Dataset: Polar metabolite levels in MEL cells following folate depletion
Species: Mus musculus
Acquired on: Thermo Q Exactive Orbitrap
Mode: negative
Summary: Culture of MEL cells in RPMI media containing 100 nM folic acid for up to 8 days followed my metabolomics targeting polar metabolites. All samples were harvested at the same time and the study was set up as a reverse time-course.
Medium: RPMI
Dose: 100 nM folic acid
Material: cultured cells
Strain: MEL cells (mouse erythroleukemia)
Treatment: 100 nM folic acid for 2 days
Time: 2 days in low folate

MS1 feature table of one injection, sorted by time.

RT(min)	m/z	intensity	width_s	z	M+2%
10.45	511.965	1.1e5	13	1	10
10.47	218.031	5.1e5	48	-	-
10.47	489.995	2.1e5	16	-	-
10.47	105.936	1.5e5	50	-	-
10.47	241.218	1.3e5	44	-	-
10.47	471.027	1.1e5	30	-	-
10.47	367.077	1.0e5	25	-	-
10.47	114.937	9.5e4	43	-	-
10.47	74.994	7.4e4	14	-	-
10.47	172.026	7.2e4	23	-	-
10.47	173.958	6.0e4	16	-	-
10.47	138.020	5.6e4	16	-	-
10.51	229.084	4.2e5	14	-	-
10.51	125.900	2.2e5	14	-	-
10.51	149.035	1.9e5	30	-	-
10.51	191.011	1.6e5	23	-	-
10.51	233.078	1.2e5	23	-	-
10.51	294.180	9.5e4	37	-	-
10.51	246.978	9.1e4	23	-	-
10.51	523.073	9.0e4	11	-	-
10.51	107.934	8.2e4	39	-	-
10.51	491.095	8.0e4	9	-	-
10.51	389.035	8.0e4	16	-	-
10.51	231.028	7.8e4	9	-	-
10.51	211.035	7.5e4	14	-	-
10.51	274.105	5.5e4	11	-	-
10.51	140.036	4.8e4	11	-	-
10.51	191.092	4.2e4	16	-	-
10.51	138.988	3.7e4	11	-	-
10.55	152.981	4.8e5	21	-	-
10.55	321.047	4.5e5	16	-	-
10.55	239.017	4.4e5	14	-	-
10.55	210.034	2.8e5	48	-	-
10.55	116.960	2.4e5	218	-	-
10.55	295.071	2.2e5	16	-	-
10.55	158.083	1.2e5	46	-	-
10.55	112.012	1.2e5	28	-	-
10.55	369.023	1.1e5	14	-	-
10.55	487.022	9.6e4	16	-	-
10.55	539.068	9.2e4	11	-	-
10.55	154.948	8.7e4	18	-	-
10.55	370.061	7.3e4	16	-	-
10.55	214.833	6.6e4	30	-	-
10.55	206.031	6.3e4	14	-	-
10.55	166.044	6.1e4	16	-	-
10.55	293.998	6.1e4	16	-	-
10.55	403.064	5.4e4	14	-	-
10.55	241.013	5.0e4	9	-	-
10.55	144.031	4.8e4	16	-	-
10.55	186.957	4.7e4	9	-	-
10.55	146.983	4.4e4	9	-	-
10.55	134.865	3.3e4	9	-	-
10.59	166.055	3.2e5	270	-	-
10.59	247.031	3.0e5	14	-	-
10.59	173.017	2.5e5	16	-	-
10.59	78.959	2.0e5	9	-	-
10.59	130.999	1.9e5	28	-	-
10.59	213.002	1.4e5	21	-	-
10.59	166.997	1.2e5	9	-	-
10.59	198.955	1.1e5	28	-	-
10.59	208.047	1.1e5	25	-	-
10.59	405.030	1.0e5	9	-	-
10.59	372.973	1.0e5	18	-	-
10.59	425.004	9.1e4	14	-	-
10.59	343.030	8.9e4	9	-	-
10.59	129.025	7.9e4	9	-	-
10.59	423.041	7.6e4	14	-	-
10.59	335.027	7.1e4	14	-	-
10.59	96.985	7.0e4	95	-	-
10.59	353.037	6.8e4	16	-	-
10.59	605.196	6.2e4	14	-	-
10.59	190.932	5.9e4	23	-	-
10.62	193.024	4.3e5	30	-	-
10.62	140.012	3.8e5	14	-	-
10.62	419.069	3.6e5	16	-	-
10.62	163.025	3.3e5	18	-	-
10.62	407.099	3.2e5	16	-	-
10.62	83.014	2.8e5	30	-	-
10.62	96.978	2.7e5	9	-	-
10.62	294.994	2.6e5	23	-	-
10.62	142.999	2.1e5	28	-	-
10.62	337.043	1.7e5	18	-	-
10.62	313.005	1.4e5	25	-	-
10.62	380.048	1.2e5	21	-	-
10.62	127.898	1.1e5	28	-	-
10.62	390.983	1.1e5	21	-	-
10.62	217.017	1.1e5	23	-	-
10.62	145.051	1.1e5	64	-	-
10.62	169.099	9.3e4	18	-	-
10.62	203.046	9.1e4	21	-	-
10.62	405.046	7.8e4	21	-	-
10.62	363.039	7.0e4	14	-	-
10.62	293.014	6.8e4	16	-	-
10.62	200.021	6.7e4	16	-	-
10.62	294.084	6.1e4	9	-	-
10.62	309.081	5.5e4	9	-	-
10.62	151.052	4.7e4	14	-	-
10.62	269.249	4.6e4	14	-	-
10.62	72.970	4.4e4	9	-	-
10.62	265.021	3.8e4	9	-	-
10.62	146.971	3.7e4	16	-	-
10.62	154.088	3.4e4	9	-	-
10.62	377.045	3.3e4	9	-	-
10.66	133.015	4.7e5	7	-	-
10.66	201.052	2.4e5	14	-	-
10.66	125.900	2.2e5	14	-	-
10.66	502.952	1.9e5	10	1	16
10.66	421.041	1.7e5	16	-	-
10.66	440.073	1.5e5	21	-	-
10.66	336.063	7.9e4	12	-	-
10.66	188.021	6.5e4	23	-	-
10.66	184.048	6.3e4	11	-	-
10.66	154.063	5.8e4	11	-	-
10.66	341.074	5.0e4	21	-	-
10.66	209.020	3.8e4	14	-	-
10.70	408.048	5.4e5	16	-	-
10.70	219.063	2.6e5	16	-	-
10.70	250.973	2.5e5	14	-	-
10.70	426.058	1.8e5	14	-	-
10.70	171.140	1.3e5	195	-	-
10.70	482.083	1.2e5	16	-	-
10.70	167.998	7.6e4	9	-	-
10.70	156.067	6.0e4	18	-	-
10.74	307.008	6.1e5	12	-	-
10.74	103.004	5.2e5	12	-	-
10.74	326.990	3.6e5	12	-	-
10.74	330.954	1.7e5	12	-	-
10.74	451.051	1.6e5	12	-	-
10.74	401.017	1.4e5	18	-	-
10.74	322.046	1.4e5	12	-	-
10.74	445.019	9.9e4	12	-	-
10.74	245.007	9.3e4	9	-	-
10.74	366.975	8.6e4	12	-	-
10.74	310.980	8.6e4	12	-	-
10.74	210.018	7.9e4	9	-	-
10.74	138.020	7.9e4	9	-	-
10.74	406.046	5.2e4	12	-	-
10.74	505.076	4.9e4	7	-	-
10.74	143.035	3.9e4	9	-	-
10.78	152.928	5.1e5	12	-	-
10.78	314.906	4.9e5	11	-	-
10.78	412.884	4.8e5	9	-	-
10.78	273.002	4.4e5	14	-	-
10.78	118.952	4.1e5	18	-	-
10.78	254.914	4.1e5	11	-	-
10.78	98.974	3.4e5	11	-	-
10.78	424.043	3.1e5	12	-	-
10.78	406.033	2.9e5	14	-	-
10.78	334.881	2.8e5	11	-	-
10.78	423.024	2.8e5	14	-	-
10.78	136.962	2.3e5	14	-	-
10.78	404.056	2.1e5	14	-	-
10.78	196.951	1.9e5	9	-	-
10.78	314.994	1.6e5	11	-	-
10.78	280.036	1.6e5	14	-	-
10.78	384.083	1.5e5	14	-	-
10.78	283.265	1.4e5	175	-	-
10.78	270.987	1.2e5	7	-	-
10.78	435.056	1.0e5	14	-	-
10.78	378.983	1.0e5	14	-	-
10.78	232.903	1.0e5	9	-	-
10.78	136.950	9.6e4	9	-	-
10.78	510.861	9.3e4	7	-	-
10.78	266.089	9.3e4	16	-	-
10.78	125.036	8.8e4	16	-	-
10.78	212.835	8.4e4	14	-	-
10.78	540.065	7.0e4	9	-	-
10.78	330.872	6.9e4	11	-	-
10.78	252.925	6.7e4	12	-	-
10.78	435.034	6.7e4	12	-	-
10.78	235.171	6.5e4	16	-	-
10.78	137.036	6.5e4	9	-	-
10.78	228.063	6.1e4	9	-	-
10.78	152.036	5.7e4	18	-	-
10.80	512.824	2.0e5	9	-	-
10.82	110.025	3.2e5	459	-	-
10.82	266.968	3.0e5	11	-	-
10.82	254.698	2.4e5	18	-	-
10.82	96.966	2.1e5	7	-	-
10.82	198.918	1.9e5	11	-	-
10.82	227.202	1.6e5	200	-	-
10.82	261.038	1.5e5	9	-	-
10.82	246.074	1.4e5	9	-	-
10.82	339.201	9.6e4	23	-	-
10.82	519.053	9.2e4	17	-	-
10.82	294.985	8.1e4	12	-	-
10.82	366.069	7.9e4	25	-	-
10.82	177.005	5.6e4	9	-	-
10.85	332.032	3.9e5	14	-	-
10.85	230.992	3.9e5	11	-	-
10.85	350.042	3.3e5	11	-	-
10.85	442.088	3.1e5	60	-	-
10.85	133.008	3.0e5	14	-	-
10.85	386.018	2.2e5	11	-	-
10.85	403.557	2.1e5	14	-	-
10.85	232.894	1.6e5	16	-	-
10.85	261.027	1.5e5	23	-	-
10.85	371.540	1.3e5	14	-	-
10.85	852.116	1.1e5	9	-	-
10.85	310.051	1.0e5	11	-	-
10.85	80.965	8.2e4	9	-	-
10.85	214.883	7.5e4	9	-	-
10.85	503.059	6.6e4	7	-	-
10.85	192.920	6.1e4	9	-	-
10.89	133.019	6.0e5	16	-	-
10.89	316.037	4.7e5	16	-	-
10.89	348.027	4.6e5	11	-	-
10.89	133.066	4.5e5	11	-	-
10.89	133.021	4.2e5	14	-	-
10.89	387.011	3.2e5	18	-	-
10.89	238.978	2.5e5	11	-	-
10.89	133.055	2.2e5	11	-	-
10.89	252.974	2.1e5	9	-	-
10.89	154.997	1.8e5	11	-	-
10.89	382.552	1.7e5	14	-	-
10.89	72.993	1.6e5	18	-	-
10.89	125.900	1.5e5	9	-	-
10.89	338.990	1.4e5	9	-	-
10.89	180.952	1.3e5	18	-	-
10.89	744.089	1.2e5	9	-	-
10.89	348.039	1.0e5	9	-	-
10.89	113.000	8.0e4	32	-	-
10.93	71.014	6.4e5	16	-	-
10.93	603.968	6.0e5	14	-	-
10.93	188.972	3.1e5	11	-	-
10.93	316.955	3.1e5	11	-	-
10.93	386.971	2.1e5	9	-	-
10.93	723.917	1.8e5	14	-	-
10.93	401.031	1.6e5	9	-	-
10.93	739.894	1.5e5	14	-	-
10.93	303.013	1.5e5	14	-	-
10.93	159.011	1.1e5	11	-	-
10.93	119.017	1.0e5	14	-	-
10.93	129.092	9.7e4	25	-	-
10.93	291.038	9.1e4	16	-	-
10.93	325.042	7.1e4	25	-	-
10.97	641.916	6.0e5	16	-	-
10.97	545.969	5.4e5	14	-	-
10.97	321.064	4.9e5	11	-	-
10.97	565.963	4.0e5	11	2	-
10.97	158.926	3.7e5	16	-	-
10.97	312.464	3.1e5	16	2	-
10.97	445.055	2.5e5	14	-	-
10.97	199.002	2.4e5	16	-	-
10.97	133.057	2.3e5	11	-	-
10.97	235.992	2.1e5	16	-	-
10.97	766.025	1.9e5	9	-	-
10.97	463.971	1.9e5	11	-	-
10.97	584.940	1.8e5	11	-	-
10.97	277.034	1.6e5	16	-	-
10.97	796.034	1.6e5	9	-	-
10.97	311.470	1.4e5	11	-	-
10.97	260.861	1.1e5	9	-	-
10.97	505.688	1.1e5	13	-	-
10.97	158.922	1.0e5	11	-	-
10.97	91.022	9.8e4	30	-	-
10.97	506.300	8.0e4	11	-	-
10.97	506.377	7.7e4	9	-	-
10.97	291.455	6.3e4	9	-	-
10.97	506.360	5.4e4	13	-	-
11.01	525.465	6.0e5	11	2	-
11.01	236.989	5.9e5	16	-	-
11.01	228.029	5.1e5	16	-	-
11.01	535.948	4.8e5	11	2	-
11.01	271.966	4.2e5	11	2	-
11.01	573.952	3.7e5	11	-	-
11.01	532.450	3.4e5	14	-	-
11.01	161.046	3.0e5	21	-	-
11.01	528.460	2.8e5	11	-	-
11.01	235.014	2.8e5	14	-	-
11.01	770.478	2.2e5	9	-	-
11.01	506.039	2.0e5	13	-	-
11.01	789.452	1.9e5	11	-	-
11.01	392.905	1.9e5	14	-	-
11.01	549.939	1.8e5	16	-	-
11.01	476.991	1.7e5	11	-	-
11.01	587.982	1.6e5	14	-	-
11.01	408.882	1.5e5	11	-	-
11.01	293.486	1.5e5	11	-	-
11.01	323.063	1.5e5	32	-	-
11.01	126.500	1.4e5	14	-	-
11.01	708.027	1.3e5	9	-	-
11.01	583.918	1.3e5	9	-	-
11.01	781.465	1.3e5	9	-	-
11.01	506.050	1.1e5	14	-	-
11.01	314.966	1.1e5	14	-	-
11.01	576.953	1.1e5	9	-	-
11.01	144.067	1.0e5	41	-	-
11.01	505.609	9.8e4	11	-	-
11.01	164.940	8.7e4	11	-	-
11.01	74.994	8.4e4	14	-	-
11.01	448.006	7.6e4	18	-	-
11.01	125.025	6.6e4	11	-	-
11.02	506.028	6.0e5	14	-	-
11.04	506.020	5.7e5	11	-	-
11.04	792.052	3.8e5	11	1	-
11.04	96.978	2.7e5	92	-	-
11.04	274.141	1.6e5	16	-	-
11.04	290.968	1.5e5	16	-	-
11.04	565.920	1.4e5	16	-	-
11.04	264.976	1.4e5	14	-	-
11.04	543.437	8.4e4	9	-	-
11.04	440.073	8.2e4	53	-	-
11.04	102.020	5.9e4	9	-	-
11.08	383.028	5.4e5	14	-	-
11.08	535.038	4.9e5	14	1	-
11.08	554.494	1.3e5	16	-	-
11.08	322.997	1.3e5	11	-	-
11.08	497.056	8.2e4	11	-	-
11.08	513.975	6.6e4	21	-	-
11.08	461.083	6.0e4	9	-	-
11.08	127.999	5.4e4	53	-	-
11.08	175.033	5.2e4	11	-	-
11.08	501.218	5.1e4	9	-	-
11.08	286.047	4.9e4	14	-	-
11.08	177.041	4.7e4	9	-	-
11.12	203.068	4.2e5	16	-	-
11.12	307.032	3.0e5	18	-	-
11.12	184.002	2.5e5	11	-	-
11.12	417.023	1.7e5	18	-	-
11.12	395.065	1.2e5	11	-	-
11.12	339.201	9.5e4	76	-	-
11.12	170.997	8.0e4	53	-	-
11.12	210.034	7.6e4	11	-	-
11.12	270.987	4.6e4	9	-	-
11.16	217.036	4.5e5	14	-	-
11.16	387.035	2.2e5	11	-	-
11.16	439.098	1.9e5	14	-	-
11.16	546.504	1.8e5	16	2	-
11.16	125.900	1.7e5	11	-	-
11.16	226.997	1.2e5	14	-	-
11.16	815.980	9.3e4	9	-	-
11.16	171.067	7.9e4	79	-	-
11.16	113.000	6.6e4	72	-	-
11.16	424.078	6.5e4	14	-	-
11.16	346.927	6.2e4	9	-	-
11.16	152.036	5.0e4	21	-	-
11.16	247.047	4.9e4	16	-	-
11.16	505.042	4.6e4	10	-	-
11.16	135.045	4.5e4	9	-	-
11.16	168.013	3.9e4	9	-	-
11.18	519.192	6.5e4	16	-	-
11.20	419.025	4.5e5	12	-	-
11.20	272.001	3.7e5	16	-	-
11.20	587.032	3.2e5	16	1	-
11.20	304.983	1.7e5	12	-	-
11.20	330.961	1.5e5	12	-	-
11.20	390.956	1.2e5	18	-	-
11.20	602.998	1.1e5	16	-	-
11.20	385.019	1.1e5	14	-	-
11.20	172.002	9.8e4	28	-	-
11.20	328.938	9.8e4	21	-	-
11.20	317.100	9.7e4	18	-	-
11.20	265.149	9.5e4	92	-	-
11.20	152.535	9.0e4	16	-	-
11.20	83.014	8.6e4	79	-	-
11.20	346.949	8.5e4	21	-	-
11.20	152.987	7.7e4	18	-	-
11.20	382.040	7.4e4	18	-	-
11.20	424.056	5.5e4	14	-	-
11.20	485.095	4.2e4	12	-	-
11.23	407.029	5.8e5	18	1	-
11.23	349.023	5.3e5	14	-	-
11.23	425.040	4.4e5	16	-	-
11.23	415.038	3.8e5	16	1	-
11.23	406.033	1.5e5	16	-	-
11.23	323.030	1.3e5	18	-	-
11.23	456.994	1.2e5	12	-	-
11.23	348.027	1.2e5	14	-	-
11.23	127.898	1.1e5	56	-	-
11.23	685.012	8.2e4	9	-	-
11.23	424.043	7.9e4	14	-	-
11.23	253.218	7.9e4	88	-	-
11.23	171.103	7.7e4	226	-	-
11.23	233.031	7.5e4	14	-	-
11.23	533.208	6.5e4	23	-	-
11.23	347.043	4.9e4	12	-	-
11.23	125.036	4.8e4	14	-	-
11.27	390.038	3.9e5	23	-	-
11.27	228.997	2.1e5	16	-	-
11.27	310.009	9.9e4	14	-	-
11.27	620.024	8.7e4	12	-	-
11.27	157.012	8.2e4	18	-	-
11.27	389.018	8.0e4	12	-	-
11.27	422.040	7.4e4	18	-	-
11.27	281.249	6.7e4	233	-	-
11.27	142.999	6.6e4	12	-	-
11.27	244.962	5.9e4	18	-	-
11.27	129.039	5.9e4	18	-	-
11.27	90.028	5.5e4	58	-	-
11.27	104.036	5.4e4	49	-	-
11.27	102.020	4.7e4	42	-	-
11.27	145.062	4.5e4	14	-	-
11.27	140.036	4.5e4	14	-	-
11.27	154.015	4.4e4	49	-	-
11.27	211.098	3.8e4	9	-	-
11.31	319.045	5.0e5	18	1	-
11.31	323.077	2.0e5	18	-	-
11.31	135.036	1.8e5	25	-	-
11.31	388.967	1.5e5	35	-	-
